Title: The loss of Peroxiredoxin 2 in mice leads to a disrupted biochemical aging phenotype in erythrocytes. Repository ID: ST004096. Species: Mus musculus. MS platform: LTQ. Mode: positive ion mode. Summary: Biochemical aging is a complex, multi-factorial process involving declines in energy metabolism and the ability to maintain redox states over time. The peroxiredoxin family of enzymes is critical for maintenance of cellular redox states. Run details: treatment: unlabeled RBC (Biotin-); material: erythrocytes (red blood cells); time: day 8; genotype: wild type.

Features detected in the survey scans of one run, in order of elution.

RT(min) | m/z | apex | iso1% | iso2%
3.55 | 416.1 | 4.8e4 | - | -
3.55 | 596.7 | 4.4e4 | - | -
3.55 | 241.0 | 3.8e4 | - | -
3.55 | 359.3 | 2.8e4 | - | -
3.55 | 593.0 | 2.4e4 | - | -
3.55 | 428.2 | 2.2e4 | - | -
3.55 | 431.5 | 1.8e4 | 45 | -
3.55 | 611.9 | 1.4e4 | - | -
3.55 | 601.0 | 1.2e4 | - | -
3.55 | 333.1 | 1.1e4 | - | -
3.55 | 266.1 | 1.1e4 | - | -
3.55 | 613.2 | 1.0e4 | - | -
3.55 | 338.1 | 1.0e4 | - | -
3.55 | 461.7 | 7.8e3 | - | -
3.55 | 437.8 | 7.6e3 | - | -
3.56 | 315.0 | 6.8e4 | - | -
3.56 | 424.2 | 6.0e4 | - | -
3.56 | 597.0 | 4.7e4 | 60 | 30
3.56 | 415.3 | 4.7e4 | - | -
3.56 | 137.2 | 4.2e4 | - | -
3.56 | 314.2 | 4.1e4 | - | -
3.56 | 233.1 | 3.7e4 | - | -
3.56 | 316.0 | 3.1e4 | - | -
3.56 | 399.2 | 2.6e4 | - | -
3.56 | 413.2 | 2.3e4 | - | -
3.56 | 307.0 | 1.8e4 | - | -
3.56 | 564.2 | 1.6e4 | 41 | -
3.56 | 563.1 | 1.4e4 | - | -
3.56 | 460.0 | 1.4e4 | - | -
3.56 | 400.2 | 1.4e4 | - | -
3.56 | 456.1 | 1.1e4 | - | -
3.56 | 518.2 | 1.0e4 | - | -
3.56 | 282.1 | 9.6e3 | - | -
3.56 | 592.5 | 8.8e3 | - | -
3.56 | 535.8 | 8.4e3 | - | -
3.56 | 406.9 | 8.3e3 | - | -
3.56 | 459.3 | 8.0e3 | - | -
3.56 | 576.7 | 7.9e3 | - | -
3.56 | 611.3 | 7.7e3 | - | -
3.56 | 240.0 | 7.1e4 | - | -
